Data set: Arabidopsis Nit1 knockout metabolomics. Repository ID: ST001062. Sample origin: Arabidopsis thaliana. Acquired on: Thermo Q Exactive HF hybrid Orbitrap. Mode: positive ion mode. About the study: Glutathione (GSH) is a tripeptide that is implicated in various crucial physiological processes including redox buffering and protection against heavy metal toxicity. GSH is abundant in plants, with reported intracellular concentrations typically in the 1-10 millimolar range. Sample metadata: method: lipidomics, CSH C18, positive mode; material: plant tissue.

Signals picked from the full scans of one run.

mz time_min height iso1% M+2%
756.4457 2.05 2.7e6 48 12
778.4280 2.05 4.5e5 34 -
624.4115 2.05 1.4e6 - -
619.4352 2.05 3.6e5 40 9
678.4720 2.06 8.1e5 39 -
704.4874 2.07 3.6e6 37 12
726.4696 2.07 3.3e5 50 -
502.3170 2.08 1.1e6 32 4
530.3485 2.09 1.8e6 32 7
485.2904 2.09 1.1e6 37 9
796.5214 2.09 3.4e5 - -
141.0006 2.11 3.1e6 - -
214.1021 2.11 1.1e6 - -
255.2321 2.11 8.2e5 20 -
300.2899 2.11 3.0e5 14 -
623.4080 2.12 3.3e6 - -
634.4086 2.12 5.0e5 35 7
524.3720 2.12 3.9e5 26 -
646.4846 2.12 3.6e5 36 -
625.4149 2.12 3.4e5 - -
695.4138 2.14 3.8e5 40 -
377.2666 2.15 2.7e6 24 3
684.4222 2.16 1.1e6 38 8
372.3112 2.16 6.3e5 22 -
360.3629 2.16 3.9e5 24 -
355.2850 2.16 3.2e5 - -
526.4322 2.16 3.1e5 31 -
706.4043 2.16 5.7e5 42 -
565.4048 2.18 2.1e6 41 9
600.4179 2.19 3.5e6 - -
181.1225 2.19 9.9e5 11 -
522.3283 2.20 4.4e5 33 -
527.2835 2.20 3.3e5 33 -
507.2724 2.21 1.4e6 31 7
485.2905 2.21 1.1e6 30 7
530.3486 2.21 5.8e5 42 -
442.2782 2.21 4.0e5 26 -
581.3997 2.25 1.3e6 45 -
650.4401 2.25 9.0e5 42 -
526.4322 2.26 3.8e5 32 -
482.4058 2.28 5.4e5 31 -
796.5218 2.28 4.7e5 66 -
283.2059 2.28 3.4e5 - -
129.1024 2.28 3.2e5 - -
801.4771 2.29 3.2e6 54 15
599.4106 2.29 1.5e6 - -
438.3795 2.29 9.2e5 24 -
646.4845 2.29 7.4e5 36 -
260.2377 2.29 5.4e5 - -
664.3983 2.29 4.1e5 47 10
639.3782 2.29 3.7e5 35 -
544.3277 2.29 3.1e5 30 -
256.2638 2.30 1.5e6 16 -
427.3033 2.30 7.5e5 28 -
394.3533 2.30 7.1e5 26 -
350.3269 2.31 5.9e5 16 -
507.2724 2.32 9.7e5 28 5
410.2630 2.32 6.9e5 26 -
387.2800 2.32 6.7e5 33 -
485.2903 2.32 6.4e5 32 -
530.3483 2.32 4.9e5 40 -
814.5239 2.33 1.5e6 46 11
676.4562 2.33 4.0e5 36 -
131.1626 2.34 5.5e5 - -
141.0006 2.37 3.1e6 8 -
312.3628 2.38 1.4e6 23 -
646.4845 2.38 4.1e5 45 -
799.4616 2.39 1.8e6 49 -
702.4718 2.39 1.6e6 39 10
146.0636 2.39 4.5e5 - -
599.4105 2.40 2.0e6 - -
424.2638 2.40 1.8e6 30 -
617.4206 2.40 1.2e6 42 14
563.2663 2.40 8.4e5 39 -
681.3670 2.40 8.2e5 33 35
639.3787 2.40 6.4e5 23 -
150.3534 2.40 6.0e5 - -
360.3476 2.40 5.3e5 12 -
691.3958 2.40 4.7e5 39 -
354.3372 2.40 4.3e5 16 -
794.5056 2.40 4.3e5 65 -
150.3574 2.40 4.2e5 - -
547.3941 2.40 3.7e5 37 -
645.4163 2.40 3.5e5 38 -
991.5602 2.40 3.3e5 62 -
163.1119 2.40 3.0e5 - -
772.4769 2.40 2.8e6 43 13
794.4592 2.40 7.8e5 49 9
283.2059 2.40 7.3e5 28 -
923.6172 2.40 5.5e5 181 -
639.4047 2.40 5.0e5 - -
315.2899 2.40 3.8e5 - -
491.3523 2.40 3.7e5 32 -
1064.3454 2.40 3.6e5 - -
271.2059 2.40 3.3e5 - -
337.2719 2.40 3.1e5 - -
1064.0958 2.42 4.6e5 - -
796.5220 2.43 1.5e6 52 15
200.1234 2.43 4.5e5 - -
817.4480 2.43 3.2e5 - -
